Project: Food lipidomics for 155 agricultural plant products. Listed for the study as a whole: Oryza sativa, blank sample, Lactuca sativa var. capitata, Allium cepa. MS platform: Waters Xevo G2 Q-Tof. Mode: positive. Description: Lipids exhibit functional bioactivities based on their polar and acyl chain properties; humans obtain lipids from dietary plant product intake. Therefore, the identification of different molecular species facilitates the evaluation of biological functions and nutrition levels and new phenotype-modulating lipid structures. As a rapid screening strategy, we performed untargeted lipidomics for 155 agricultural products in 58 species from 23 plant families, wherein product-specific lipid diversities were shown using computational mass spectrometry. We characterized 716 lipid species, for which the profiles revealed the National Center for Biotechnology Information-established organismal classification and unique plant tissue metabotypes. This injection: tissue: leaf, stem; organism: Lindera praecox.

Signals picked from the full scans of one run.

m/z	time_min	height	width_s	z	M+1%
171.156	12.95	3.1e2	3	-	-
149.022	12.97	2.8e2	2	-	-
114.091	12.98	3.0e2	3	-	-
171.150	12.98	5.6e2	3	-	-
169.130	12.98	4.7e2	3	-	-
200.061	12.99	2.9e2	2	-	-
111.091	12.99	3.9e2	2	-	-
139.123	12.99	2.9e2	1	-	-
169.134	13.00	6.3e2	3	-	-
129.103	13.01	3.5e2	2	-	-
128.110	13.02	3.1e2	4	-	-
190.954	13.03	5.8e2	4	-	-
690.513	13.04	2.9e2	2	-	-
111.090	13.04	3.4e2	2	-	-
144.985	13.05	3.0e2	3	-	-
147.931	13.06	8.3e2	4	-	-
188.959	13.07	7.3e2	14	-	-
169.131	13.08	3.4e2	3	-	-
167.010	13.11	3.3e2	1	-	-
186.047	13.12	4.8e2	4	-	-
111.092	13.13	5.4e2	2	-	-
200.059	13.14	3.2e2	1	-	-
188.957	13.17	6.0e2	5	-	-
144.984	13.19	1.1e3	4	-	-
171.148	13.19	8.5e2	2	-	-
114.094	13.20	4.4e2	2	-	-
190.960	13.20	4.9e2	5	-	-
171.153	13.21	3.6e2	3	-	-
169.130	13.23	4.7e2	2	-	-
170.128	13.23	5.3e2	5	-	-
170.133	13.24	3.8e2	3	-	-
188.961	13.24	5.6e2	4	-	-
190.957	13.26	5.0e2	3	-	-
147.932	13.28	7.6e2	5	-	-
146.982	13.29	8.6e2	3	-	-
190.963	13.29	5.9e2	1	-	-
190.957	13.32	6.7e2	3	-	-
149.937	13.32	4.6e2	2	-	-
155.975	13.33	3.1e2	6	-	-
171.150	13.34	5.8e2	5	-	-
188.958	13.34	5.5e2	3	-	-
147.932	13.39	7.4e2	4	-	-
197.000	13.39	8.4e2	2	-	-
147.935	13.41	6.7e2	2	-	-
128.107	13.41	3.2e2	1	-	-
190.958	13.43	6.6e2	7	-	-
144.983	13.43	1.8e3	22	-	-
188.960	13.46	6.3e2	3	-	-
187.131	13.48	2.8e2	1	-	-
149.026	13.48	2.9e2	2	-	-
146.982	13.49	7.6e2	8	-	-
147.931	13.51	1.4e3	2	-	-
183.135	13.51	2.9e2	2	-	-
170.131	13.51	3.4e2	2	-	-
171.150	13.52	7.6e2	11	-	-
149.933	13.53	8.0e2	4	-	-
171.154	13.53	3.5e2	2	-	-
170.133	13.54	3.4e2	2	-	-
188.959	13.54	5.4e2	9	-	-
139.050	13.54	3.1e2	1	-	-
146.981	13.57	7.7e2	8	-	-
196.999	13.63	4.2e2	4	-	-
190.958	13.68	5.7e2	12	-	-
149.930	13.68	4.2e2	2	-	-
182.986	13.68	3.1e2	1	-	-
188.962	13.69	3.9e2	3	-	-
144.983	13.72	1.4e3	19	1	6
188.957	13.72	5.7e2	2	-	-
171.150	13.74	6.7e2	3	-	-
103.954	13.75	3.2e2	1	-	-
170.131	13.76	4.6e2	4	-	-
142.120	13.77	3.8e2	1	-	-
155.108	13.78	4.4e2	2	-	-
207.162	13.79	5.2e2	3	-	-
169.134	13.79	3.4e2	5	-	-
147.933	13.81	6.6e2	9	-	-
149.931	13.83	1.0e3	2	-	-
170.134	13.83	3.1e2	3	-	-
155.973	13.84	3.2e2	2	-	-
146.984	13.85	7.2e2	2	-	-
190.957	13.85	7.7e2	7	-	-
170.128	13.87	4.4e2	7	-	-
188.957	13.87	7.9e2	8	-	-
149.931	13.93	7.6e2	4	-	-
197.000	13.94	3.0e2	1	-	-
190.959	13.96	6.3e2	4	-	-
149.933	13.98	5.6e2	2	-	-
188.965	13.98	3.3e2	2	-	-
146.985	14.01	4.5e2	4	-	-
190.955	14.01	6.1e2	6	-	-
144.979	14.02	1.2e3	2	-	-
171.152	14.02	5.4e2	6	-	-
170.127	14.03	8.0e2	2	-	-
197.003	14.04	3.5e2	3	-	-
147.931	14.04	5.7e2	2	-	-
207.156	14.07	3.1e2	3	-	-
190.957	14.08	4.7e2	1	-	-
128.109	14.09	3.9e2	4	-	-
170.129	14.10	6.2e2	2	-	-
118.089	14.10	3.6e2	2	-	-
182.985	14.11	2.9e2	2	-	-
149.931	14.12	8.8e2	7	-	-
170.133	14.12	4.1e2	2	-	-
196.997	14.14	4.4e2	2	-	-
170.126	14.14	4.1e2	1	-	-
128.109	14.14	3.6e2	1	-	-
146.986	14.15	3.6e2	2	-	-
190.960	14.15	5.7e2	3	-	-
197.001	14.16	4.3e2	6	-	-
190.955	14.16	5.7e2	6	-	-
155.976	14.18	4.6e2	2	-	-
129.104	14.18	4.2e2	2	-	-
171.149	14.21	6.9e2	12	-	-
190.963	14.21	4.9e2	2	-	-
128.107	14.21	3.7e2	4	-	-
170.126	14.22	2.9e2	4	-	-
207.159	14.23	3.0e2	3	-	-
196.993	14.24	3.0e2	2	-	-
170.130	14.25	6.1e2	2	-	-
155.977	14.25	2.9e2	3	-	-
146.980	14.26	5.0e2	6	-	-
197.000	14.27	4.8e2	2	-	-
188.962	14.31	5.1e2	2	-	-
182.980	14.31	2.9e2	2	-	-
188.955	14.32	5.6e2	2	-	-
170.122	14.32	3.3e2	2	-	-
129.101	14.36	3.3e2	1	-	-
190.957	14.36	6.8e2	8	-	-
188.960	14.36	6.0e2	2	-	-
111.090	14.36	2.9e2	3	-	-
196.998	14.37	3.4e2	4	-	-
169.127	14.41	4.0e2	2	-	-
171.144	14.43	5.9e2	2	-	-
197.003	14.44	3.1e2	5	-	-
190.956	14.45	4.6e2	3	-	-
147.932	14.48	8.0e2	2	-	-
139.044	14.48	3.4e2	1	-	-
